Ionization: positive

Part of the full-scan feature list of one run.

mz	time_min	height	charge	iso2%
356.289	0.22	2.3e5	-	-
389.250	0.22	8.0e4	-	-
366.373	0.24	4.8e5	-	-
391.284	0.24	3.4e5	-	-
354.337	0.24	1.9e5	-	-
372.347	0.24	8.2e4	-	-
375.366	0.24	8.0e4	-	-
388.254	0.24	6.2e4	-	-
397.331	0.25	1.6e5	-	-
369.327	0.26	7.2e5	-	-
376.259	0.26	1.6e5	-	-
380.350	0.26	9.1e4	-	-
362.957	0.26	8.8e4	3	-
368.425	0.28	2.0e5	-	-
389.291	0.28	1.5e5	-	-
360.840	0.28	1.1e5	-	-
351.252	0.28	6.4e4	1	-
362.368	0.28	6.1e4	-	-
368.339	0.30	7.3e5	-	-
383.331	0.30	6.1e5	1	12
372.361	0.30	2.2e5	-	-
384.360	0.30	1.6e5	-	-
364.356	0.30	7.7e4	1	-
393.299	0.31	1.3e5	-	-
390.276	0.31	9.3e4	-	-
365.106	0.31	6.9e4	-	-
392.290	0.32	1.4e5	-	-
371.328	0.32	8.8e4	-	-
393.188	0.32	7.4e4	-	-
367.322	0.32	6.0e4	-	-
397.272	0.33	1.7e5	-	-
353.324	0.33	1.1e5	-	-
358.228	0.33	8.7e4	-	-
364.261	0.33	7.5e4	-	-
384.319	0.34	5.4e5	-	-
397.383	0.34	2.3e5	-	-
391.238	0.34	7.3e4	1	-
368.316	0.34	6.7e4	-	-
376.297	0.35	1.1e6	1	-
382.301	0.35	3.5e5	-	-
365.158	0.35	2.0e5	-	-
369.241	0.35	1.6e5	-	-
363.178	0.35	1.4e5	-	-
357.196	0.35	7.6e4	-	-
369.427	0.35	7.6e4	-	-
369.312	0.37	1.3e5	-	-
361.219	0.37	1.2e5	-	-
395.277	0.37	1.1e5	-	-
438.197	0.45	1.4e5	-	-
416.215	0.47	7.7e4	-	-
419.852	0.49	4.2e5	1	6
409.183	0.49	1.3e5	-	-
428.374	0.50	1.5e5	-	-
417.857	0.50	8.4e4	-	-
422.325	0.50	8.0e4	1	-
420.332	0.50	6.8e4	-	-
447.848	0.50	6.4e4	1	-
447.344	0.51	7.5e5	1	-
439.378	0.51	5.8e5	1	2
441.297	0.51	2.6e5	1	5
401.342	0.51	2.5e5	-	-
412.351	0.51	2.4e5	-	-
426.357	0.51	2.0e5	1	-
405.373	0.51	1.6e5	-	-
445.368	0.51	1.4e5	1	-
414.269	0.51	8.3e4	1	-
401.267	0.51	8.2e4	-	-
406.203	0.51	6.6e4	-	-
407.205	0.51	6.0e4	-	-
429.373	0.52	9.9e5	-	-
439.291	0.52	1.2e5	-	-
428.955	0.52	6.1e4	1	-
479.868	0.56	2.9e5	-	-
492.881	0.56	7.9e4	-	-
481.262	0.57	6.2e4	-	-
469.365	0.58	1.1e5	-	-
473.323	0.58	6.6e4	-	-
457.271	0.62	9.9e4	-	-
493.388	0.63	4.6e5	1	-
481.423	0.63	1.4e5	1	-
469.331	0.63	7.9e4	1	-
485.360	0.64	2.0e5	1	-
495.569	0.64	1.5e5	1	-
475.378	0.64	1.3e5	-	-
466.396	0.64	1.3e5	-	-
496.340	0.64	1.2e5	-	-
496.269	0.64	1.1e5	-	-
459.355	0.64	6.7e4	1	-
467.409	0.65	1.1e6	1	5
463.319	0.65	3.8e5	1	-
471.347	0.65	9.6e4	1	-
465.355	0.66	2.4e5	1	-
478.329	0.66	2.0e5	-	-
463.378	0.66	1.8e5	-	-
453.357	0.66	1.3e5	1	13
468.441	0.66	7.0e4	1	-
495.441	0.68	1.9e6	1	-
491.373	0.68	3.3e5	-	-
494.428	0.68	2.0e5	-	-
482.392	0.68	1.5e5	-	-
